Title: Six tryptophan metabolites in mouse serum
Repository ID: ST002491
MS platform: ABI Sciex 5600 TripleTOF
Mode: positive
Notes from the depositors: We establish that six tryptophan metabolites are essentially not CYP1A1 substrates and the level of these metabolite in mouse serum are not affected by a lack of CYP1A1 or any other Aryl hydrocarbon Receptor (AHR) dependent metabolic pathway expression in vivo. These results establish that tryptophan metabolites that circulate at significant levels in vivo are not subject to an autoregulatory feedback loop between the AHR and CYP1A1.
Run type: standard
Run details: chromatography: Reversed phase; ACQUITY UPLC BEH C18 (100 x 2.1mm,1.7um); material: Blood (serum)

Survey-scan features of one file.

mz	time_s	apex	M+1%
812.5404	879	2.0e3	-
662.4390	879	2.0e3	-
840.5722	882	4.0e3	-
874.5744	882	3.0e3	43
788.5522	882	1.6e3	-
716.5222	884	3.5e3	-
798.5962	884	2.7e3	-
811.5386	884	1.4e3	52
776.5743	886	2.2e3	-
842.5778	886	1.9e3	-
718.4615	886	1.6e3	55
824.5737	891	2.9e3	53
816.5777	891	2.0e3	-
866.5745	891	1.6e3	-
844.5277	891	1.5e3	-
608.3905	893	1.8e3	-
856.5762	896	2.2e3	47
795.5701	896	1.7e3	-
826.5439	896	1.5e3	-
678.4330	903	1.9e3	-
284.2953	905	3.0e3	20
327.2513	910	1.4e3	-
766.5369	912	2.8e3	-
854.5661	915	4.8e3	-
794.5684	915	4.0e3	-
622.4077	917	1.6e3	50
824.5618	922	2.6e3	-
814.5440	924	3.0e3	-
731.6051	924	2.4e3	-
896.5437	924	1.5e3	-
774.5828	929	3.5e3	-
798.5838	929	2.0e3	-
872.5689	929	1.9e3	-
830.5636	931	1.8e4	-
814.5575	931	2.9e3	-
823.5518	931	2.8e3	-
795.5806	931	2.7e3	-
433.2517	934	2.1e3	56
850.5846	936	3.6e3	-
815.5456	936	1.6e3	83
783.6368	939	2.2e3	-
792.5556	941	1.1e4	-
506.3599	941	1.9e3	33
806.0588	941	1.9e3	-
805.0102	941	1.8e3	-
870.5407	941	1.7e3	-
403.7808	941	1.6e3	-
416.2769	941	1.5e3	-
810.5953	946	2.4e4	-
894.6037	946	1.6e3	-
793.5603	948	5.5e3	-
473.3446	948	2.1e3	-
468.3892	948	2.1e3	-
385.2925	948	1.9e3	-
740.5222	950	5.0e3	52
429.3191	950	3.0e3	-
896.5402	950	2.5e3	-
928.4780	950	2.2e3	-
874.5629	950	2.0e3	-
512.4158	950	1.8e3	-
380.3366	950	1.7e3	-
811.0411	950	1.6e3	-
622.4064	950	1.6e3	-
890.5235	950	1.5e3	-
424.3639	953	2.9e3	44
888.5066	953	1.9e3	-
816.5826	953	1.8e3	-
805.0001	953	1.6e3	-
872.5539	953	1.6e3	-
423.7681	955	2.9e3	54
824.5491	955	2.3e3	-
746.5909	955	2.0e3	-
910.4972	955	1.7e3	-
809.5863	958	5.4e4	-
841.5824	958	2.4e3	-
704.4492	958	2.2e3	-
807.0689	958	1.9e3	-
387.1634	958	1.9e3	-
421.2578	958	1.9e3	-
821.5592	958	1.7e3	-
829.0575	960	2.7e3	-
850.5771	960	2.6e3	-
842.5717	960	2.1e3	-
907.5747	960	2.0e3	-
858.5940	960	1.5e3	-
818.0585	962	2.9e3	69
812.0363	962	2.2e3	-
837.0399	962	2.0e3	84
782.0713	965	3.1e3	-
742.5719	965	3.0e3	57
823.5625	965	3.0e3	-
846.5533	965	2.9e3	-
840.5654	965	2.9e3	-
802.5919	965	2.8e3	49
430.7495	965	2.4e3	60
822.5990	965	2.3e3	-
847.5461	965	2.1e3	-
906.5713	965	2.1e3	-
783.6380	965	2.0e3	-
947.4914	965	1.9e3	-
795.5709	965	1.8e3	-
808.5800	967	2.2e5	-
828.5509	967	5.4e4	57
744.5888	967	7.9e3	62
778.5364	967	3.5e3	-
415.2748	967	3.4e3	-
855.5683	967	3.1e3	-
813.5419	967	2.5e3	-
891.5183	967	2.4e3	-
825.0389	967	2.4e3	-
851.5893	967	2.4e3	-
632.2762	967	2.0e3	-
801.5797	967	1.9e3	-
908.5004	967	1.8e3	-
424.7632	967	1.6e3	-
792.5729	969	1.2e4	66
432.7497	969	3.5e3	-
776.5704	969	2.9e3	-
848.5508	969	2.8e3	-
826.5941	969	2.7e3	49
420.7572	969	1.7e3	-
839.5558	969	1.7e3	-
815.5445	969	1.6e3	-
930.5667	969	1.4e3	-
842.5870	969	1.4e3	-
414.7727	972	3.9e3	-
774.5884	972	3.4e3	-
798.5973	972	2.8e3	-
826.5453	972	2.8e3	-
838.5400	972	2.3e3	-
842.5555	972	1.8e3	-
422.7621	974	8.5e3	-
835.0336	974	3.0e3	111
798.5375	974	1.8e3	-
430.2486	974	1.7e3	-
431.2562	974	1.5e3	-
431.7487	977	5.9e3	-
804.0072	977	3.9e3	-
844.5348	977	3.0e3	21
886.5067	977	2.6e3	-
828.0483	977	2.2e3	-
782.0867	977	2.1e3	-
805.0209	977	1.9e3	55
746.4960	977	1.5e3	-
840.5747	979	2.9e3	-
767.5409	979	1.6e3	-
433.7507	979	1.5e3	-
746.5818	981	3.6e3	-
742.5375	981	2.9e3	46
845.5217	981	1.8e3	-
823.0331	981	1.7e3	-
664.4480	981	1.5e3	-
822.5743	984	6.2e3	-
432.2507	984	3.8e3	-
910.4876	984	2.5e3	-
808.0423	984	1.6e3	-
806.5691	986	6.8e5	-
757.5564	986	1.0e4	-
385.1679	986	3.2e3	-
803.9884	986	3.0e3	-
850.5843	986	2.6e3	-
807.0665	986	2.4e3	-
775.5471	986	1.8e3	-
897.5413	986	1.7e3	-
823.5978	986	1.5e3	-
872.5692	986	1.5e3	-
803.5951	986	1.4e3	-
769.5917	988	6.9e3	-
423.2639	988	5.5e3	-
835.6009	988	4.2e3	-
814.5429	988	2.9e3	79
874.5719	988	2.7e3	-
412.2693	988	2.0e3	-
790.5630	991	1.2e4	57
824.5439	991	3.6e3	-
848.5638	991	3.2e3	-
810.5198	991	2.4e3	-
798.5839	991	2.0e3	-
829.0617	991	1.8e3	-
788.5910	991	1.7e3	-
795.6067	993	4.0e3	-
817.5557	993	3.8e3	-
825.5420	993	3.6e3	-
794.0644	993	2.5e3	59
805.0487	993	2.0e3	-
841.5494	993	1.9e3	-
887.5071	993	1.9e3	-
807.5725	996	3.4e5	-
756.5526	996	2.2e4	-
836.0328	996	3.6e3	69
823.5408	996	2.7e3	-
816.5859	996	2.4e3	-
415.7728	996	2.0e3	-
846.5315	996	1.9e3	-
929.4778	996	1.9e3	-
896.5330	996	1.8e3	-
773.5418	996	1.5e3	-
804.0220	998	4.6e3	-
834.5301	998	3.9e3	-
812.5407	998	3.5e3	79
385.1652	998	2.8e3	-
852.6020	998	2.3e3	-
886.5261	998	2.3e3	-
836.6061	998	2.3e3	-
825.0334	998	2.0e3	-
842.0345	998	1.7e3	-
397.1825	998	1.7e3	-
850.5911	1000	2.2e3	-
741.5323	1000	1.8e3	-
678.4637	1003	2.3e3	-
779.5425	1003	1.6e3	-
881.4906	1003	1.6e3	-
778.0550	1003	1.6e3	-
814.5715	1005	3.3e3	-
823.5715	1005	2.7e3	-
826.0454	1005	2.5e3	-
763.5780	1005	2.2e3	-
720.5507	1005	2.0e3	-
829.0558	1007	2.0e3	-
876.5940	1007	2.0e3	-
781.0575	1007	1.8e3	-
833.5275	1007	1.5e3	-
792.5862	1010	1.4e4	-
768.5892	1010	1.2e4	-
896.5500	1010	3.4e3	-
802.0434	1010	3.2e3	66
850.5752	1010	3.1e3	-
851.5940	1010	2.5e3	-
815.5594	1010	2.1e3	-
802.5906	1010	2.0e3	-
404.2845	1010	1.6e3	-
824.5707	1012	2.2e3	-
836.5425	1012	2.2e3	69
844.5228	1012	1.5e3	-
801.5898	1012	1.4e3	-
803.9993	1015	4.1e3	-
825.5547	1015	2.8e3	-
741.5239	1015	1.7e3	-
421.2570	1015	1.5e3	-
482.4052	1017	4.6e3	40
778.5392	1017	3.2e3	-
794.5627	1017	3.1e3	-
801.5778	1017	2.9e3	-
403.7833	1017	2.2e3	-
775.5943	1017	1.8e3	-
872.5615	1017	1.6e3	-
443.3344	1019	6.3e3	33
438.3795	1019	6.3e3	24
399.3083	1019	4.2e3	34
801.5406	1019	4.0e3	-
394.3526	1019	3.8e3	-
811.5324	1019	3.7e3	57
782.0910	1019	2.2e3	-
770.0569	1019	1.9e3	-
799.6085	1019	1.9e3	-
861.4978	1019	1.8e3	-
779.5540	1019	1.8e3	-
570.4564	1019	1.7e3	-
874.5613	1022	2.1e3	-
783.0735	1022	2.0e3	-
788.5397	1022	1.7e3	62
798.5926	1024	3.1e3	-
487.3621	1024	2.7e3	-
799.5405	1024	2.6e3	-
842.5745	1024	2.4e3	-
757.6216	1024	2.3e3	-
791.0485	1024	1.6e3	-
771.0681	1024	1.5e3	-
409.7451	1024	1.4e3	-
848.5491	1026	4.6e3	-
781.0532	1026	2.3e3	-
826.5455	1026	1.9e3	-
718.5714	1026	1.5e3	-
795.0672	1026	1.5e3	-
377.3271	1026	1.4e3	-
832.5841	1029	4.5e4	58
793.5904	1029	7.0e3	-
831.5567	1029	2.8e3	-
827.5443	1029	2.6e3	-
850.5974	1029	1.9e3	-
395.3568	1029	1.6e3	-
928.4728	1029	1.4e3	-
800.5489	1031	4.7e3	-
805.0436	1031	2.7e3	54
818.0519	1031	2.7e3	-
415.7769	1031	2.0e3	-
795.6103	1034	3.6e3	-
256.2630	1034	3.3e3	-
758.4532	1034	3.2e3	-
814.5461	1034	2.5e3	-
870.5561	1034	2.1e3	-
412.2676	1034	1.8e3	-
875.4956	1034	1.4e3	-
820.5863	1036	1.1e4	55
835.6072	1036	7.1e3	51
794.5725	1036	4.6e3	-
766.5385	1036	4.2e3	-
771.5755	1036	3.9e3	-
822.5456	1036	3.5e3	-
767.5411	1036	3.4e3	52
776.5852	1036	2.1e3	-
720.5520	1036	2.1e3	-
804.0220	1036	1.8e3	-
747.5678	1036	1.7e3	-
808.0374	1036	1.7e3	-
734.5680	1038	3.3e4	-
773.5878	1038	1.2e4	-
812.6026	1038	4.3e3	-
420.7580	1038	2.9e3	-
423.2595	1038	2.7e3	-
852.6053	1038	2.7e3	-
505.3499	1038	1.9e3	-
755.5422	1038	1.7e3	-
784.5841	1041	2.2e5	51
736.5742	1041	5.9e3	-
800.0430	1041	3.1e3	-
810.5309	1041	3.0e3	-
776.5685	1041	2.3e3	-
742.5248	1041	1.8e3	-
801.0346	1041	1.7e3	-
746.4993	1041	1.5e3	-
826.5834	1043	4.7e3	-
787.5250	1043	3.8e3	-
852.5899	1043	3.5e3	-
814.5590	1043	3.1e3	-
339.1638	1043	2.1e3	-
771.6035	1043	2.0e3	-
432.2586	1043	1.6e3	-
796.5800	1045	6.7e3	-
774.5874	1045	6.0e3	-
798.5967	1045	5.2e3	-
805.0572	1045	4.1e3	-
794.5604	1045	3.6e3	-
816.5801	1045	2.0e3	-
409.2451	1045	2.0e3	-
848.5470	1048	4.0e3	-
856.5700	1048	3.8e3	-
411.7702	1048	3.7e3	-
799.5332	1048	3.2e3	57
844.5216	1048	2.5e3	-
406.7468	1048	1.9e3	-
821.5255	1048	1.7e3	-
758.1450	1048	1.6e3	-
811.6011	1050	1.2e4	-
855.5710	1050	4.0e3	-
822.5992	1050	3.8e3	-
861.5025	1050	3.8e3	-
778.5546	1050	2.4e3	-
786.0306	1050	1.9e3	-
824.5366	1050	1.9e3	-
794.0584	1053	5.9e3	-
795.5940	1053	4.9e3	-
791.0425	1053	3.7e3	-
783.0644	1053	3.7e3	-
813.6049	1053	2.1e3	-
397.3824	1053	2.0e3	-
872.5661	1053	1.9e3	-
789.5234	1053	1.5e3	-
788.0222	1055	4.5e3	-
874.5741	1055	3.8e3	-
788.6005	1055	3.1e3	-
826.5955	1055	2.1e3	-
819.6125	1055	1.7e3	-
805.0396	1055	1.7e3	-
623.4986	1055	1.5e3	-
766.5310	1057	3.4e3	-
800.0467	1057	2.9e3	-
407.2521	1057	2.0e3	-
757.1527	1060	8.2e3	-
860.4927	1060	5.4e3	-
799.0330	1060	2.9e3	-
849.5501	1060	2.8e3	-
804.5636	1060	2.8e3	-
776.5610	1060	1.6e3	-
796.5888	1062	6.8e3	-
736.5736	1062	5.1e3	-
854.5710	1062	4.8e3	-
779.0658	1062	4.3e3	-
805.5525	1062	3.7e3	-
392.2792	1062	2.6e3	-
754.5380	1062	2.2e3	-
412.2740	1062	2.1e3	-
862.4945	1062	1.7e3	-
353.1530	1062	1.7e3	-
421.7515	1062	1.6e3	-
823.6081	1062	1.5e3	-
787.5937	1064	7.6e3	-
758.1673	1064	5.8e3	-
409.7511	1064	2.6e3	-
826.5391	1064	1.9e3	-
775.5905	1064	1.8e3	-
770.5710	1067	9.1e3	47
794.5491	1067	5.0e3	-
795.5910	1067	4.6e3	-
848.5359	1067	3.3e3	-
843.5174	1067	2.5e3	-
184.0729	1067	2.2e3	-
817.5597	1067	2.2e3	-
771.6111	1067	2.1e3	-
881.4698	1067	1.7e3	-
